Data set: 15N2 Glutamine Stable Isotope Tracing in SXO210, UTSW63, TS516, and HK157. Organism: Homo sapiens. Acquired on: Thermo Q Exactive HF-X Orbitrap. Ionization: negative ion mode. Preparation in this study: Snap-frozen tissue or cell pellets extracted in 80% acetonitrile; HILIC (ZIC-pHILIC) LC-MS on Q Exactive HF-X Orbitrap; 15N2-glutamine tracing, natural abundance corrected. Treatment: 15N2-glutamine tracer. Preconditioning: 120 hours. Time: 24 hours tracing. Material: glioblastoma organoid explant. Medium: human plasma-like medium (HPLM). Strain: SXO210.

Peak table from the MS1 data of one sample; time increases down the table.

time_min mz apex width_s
3.88 209.046 5.7e4 9
3.88 166.044 5.5e4 13
3.90 360.240 5.1e5 14
3.90 261.134 3.4e5 20
3.90 258.921 2.6e5 134
3.90 160.949 1.9e5 113
3.90 277.083 1.3e5 17
3.90 196.900 8.0e4 8
3.90 228.205 6.5e4 36
3.90 134.926 6.5e4 28
3.90 255.311 6.4e4 12
3.90 262.976 5.9e4 29
3.90 139.040 5.8e4 44
3.90 197.958 5.3e4 37
3.92 169.834 1.3e5 16
3.93 167.837 1.6e5 24
3.93 339.166 9.7e4 15
3.93 141.056 8.4e4 10
3.95 447.193 9.4e4 10
3.95 187.134 7.3e4 14
3.95 351.149 6.8e4 9
3.95 255.225 6.4e4 8
3.95 160.912 6.0e4 28
3.95 145.087 5.5e4 6
3.95 301.218 5.0e4 30
3.97 106.041 2.3e5 8
3.97 122.072 1.2e5 44
3.97 171.832 6.4e4 12
3.97 149.061 5.9e4 19
3.99 185.112 8.6e4 16
3.99 155.036 5.5e4 28
3.99 438.323 5.3e4 19
3.99 426.287 5.1e4 20
4.01 422.328 7.2e4 14
4.03 101.080 6.8e4 36
4.03 752.562 6.6e4 22
4.03 124.004 6.1e4 9
4.03 258.171 5.4e4 13
4.03 283.257 4.7e4 13
4.05 134.895 9.7e4 22
4.05 121.005 7.7e4 10
4.05 121.026 5.3e4 12
4.05 316.880 5.0e4 24
4.07 159.103 1.9e5 16
4.07 175.098 7.1e4 16
4.07 183.103 5.4e4 34
4.07 169.018 5.2e4 21
4.09 359.172 6.5e4 21
4.09 255.226 6.0e4 21
4.09 133.066 5.6e4 35
4.11 337.133 7.0e5 14
4.11 200.129 1.3e5 14
4.11 516.209 7.5e4 7
4.13 158.082 9.3e4 17
4.13 101.042 7.2e4 33
4.13 88.049 5.7e4 107
4.15 133.051 7.3e4 10
4.15 124.004 6.0e4 6
4.15 113.036 4.9e4 82
4.17 242.985 2.2e5 164
4.17 196.043 6.2e4 9
4.19 255.237 1.6e5 14
4.19 196.065 1.5e5 17
4.19 124.004 4.9e4 12
4.19 259.921 4.8e4 94
4.19 213.041 4.8e4 9
4.20 347.003 2.3e5 8
4.20 441.225 7.3e4 79
4.20 125.024 6.2e4 106
4.20 132.929 6.0e4 27
4.22 188.093 6.0e4 9
4.22 164.986 5.1e4 8
4.24 431.229 2.7e5 14
4.26 190.054 8.8e5 10
4.26 83.025 3.1e5 6
4.26 80.965 2.2e5 16
4.26 241.120 4.7e4 10
4.28 116.960 1.2e5 91
4.28 209.046 5.0e4 9
4.30 120.038 1.4e5 83
4.36 156.991 6.1e5 39
4.36 98.061 8.5e4 13
4.36 311.068 6.3e4 9
4.38 114.936 7.9e5 7
4.38 176.039 4.9e5 12
4.38 94.998 9.5e4 9
4.40 124.004 7.9e4 10
4.40 179.072 5.2e4 16
4.42 211.098 1.0e5 12
4.44 147.066 1.6e5 13
4.44 146.046 1.2e5 15
4.44 298.914 5.7e4 36
4.48 117.056 1.9e5 13
4.48 151.007 1.8e5 12
4.48 196.065 1.4e5 9
4.48 629.355 5.5e4 14
4.48 258.171 4.8e4 8
4.50 315.182 1.4e5 9
4.50 247.119 1.2e5 10
4.50 94.984 6.6e4 6
4.50 244.906 5.1e4 51
4.51 302.066 1.4e5 12
4.51 228.598 8.3e4 7
4.53 417.214 1.4e5 10
4.53 105.019 5.8e4 61
4.55 326.111 4.4e5 12
4.55 146.025 3.2e5 122
4.55 136.991 2.8e5 14
4.55 309.102 2.8e5 8
4.55 458.204 1.5e5 9
4.55 304.064 5.9e4 8
4.57 146.028 2.4e5 8
4.57 266.090 1.6e5 12
4.57 174.023 9.3e4 9
4.57 225.208 8.2e4 24
4.57 124.004 5.7e4 9
4.57 170.102 5.0e4 78
4.59 112.052 5.1e5 6
4.59 232.925 1.6e5 10
4.59 255.089 5.8e4 12
4.61 251.114 7.9e4 9
4.63 196.065 1.6e5 10
4.63 314.161 1.2e5 12
4.63 393.141 7.2e4 8
4.65 85.030 2.6e5 17
4.65 220.887 1.3e5 89
4.67 186.114 9.2e5 10
4.67 467.221 7.2e5 23
4.67 340.924 7.3e4 39
4.67 145.014 5.3e4 8
4.69 145.051 2.0e5 15
4.71 106.041 5.1e5 5
4.71 148.062 1.6e5 23
4.71 155.004 1.4e5 51
4.71 101.063 1.2e5 8
4.73 83.025 4.5e5 20
4.73 468.224 2.0e5 26
4.73 119.011 6.1e4 16
4.73 257.176 4.9e4 16
4.75 145.087 6.7e4 19
4.75 286.917 5.5e4 29
4.77 84.951 5.2e5 13
4.77 93.046 2.1e5 10
4.77 96.009 2.0e5 163
4.77 162.960 5.3e4 27
4.78 151.061 5.5e5 12
4.78 91.040 8.2e4 9
4.78 204.971 6.0e4 39
4.80 220.945 8.4e4 28
4.80 116.973 7.5e4 22
4.80 119.011 6.9e4 50
4.82 601.324 2.4e5 20
4.84 114.936 7.3e5 57
4.84 170.833 3.4e5 19
4.84 168.836 2.1e5 20
4.84 300.158 1.4e5 15
4.84 79.957 1.1e5 34
4.84 112.972 9.8e4 9
4.84 167.837 7.7e4 20
4.84 160.911 5.8e4 13
4.86 526.166 2.0e5 14
4.86 196.065 1.6e5 10
4.86 94.998 9.2e4 36
4.86 264.032 5.6e4 36
4.88 112.017 1.5e5 5
4.90 355.046 2.2e5 10
4.90 326.063 6.9e4 9
4.90 172.832 5.0e4 13
4.90 329.021 4.8e4 9
4.92 303.084 5.6e5 10
4.92 327.024 1.6e5 10
4.92 79.957 9.5e4 5
4.92 169.834 6.0e4 17
4.92 174.829 5.4e4 13
4.94 110.025 4.5e5 12
4.94 325.066 2.9e5 10
4.94 280.036 2.7e5 12
4.94 306.058 2.5e5 15
4.94 309.102 2.2e5 10
4.94 112.017 2.1e5 8
4.94 200.056 1.6e5 12
4.94 265.044 1.5e5 9
4.94 172.830 1.5e5 21
4.94 152.035 1.3e5 13
4.94 140.035 1.2e5 13
4.94 347.048 1.2e5 8
4.94 304.081 1.1e5 10
4.94 363.022 9.4e4 7
4.94 495.118 8.1e4 6
4.94 454.151 8.0e4 8
4.94 112.023 7.2e4 7
4.94 425.014 7.1e4 12
4.94 527.169 5.6e4 15
4.94 301.021 5.4e4 12
4.94 321.011 5.4e4 8
4.94 305.037 5.3e4 10
4.94 356.043 4.7e4 8
4.96 282.033 9.9e4 10
4.96 307.055 6.8e4 10
4.96 281.018 6.1e4 8
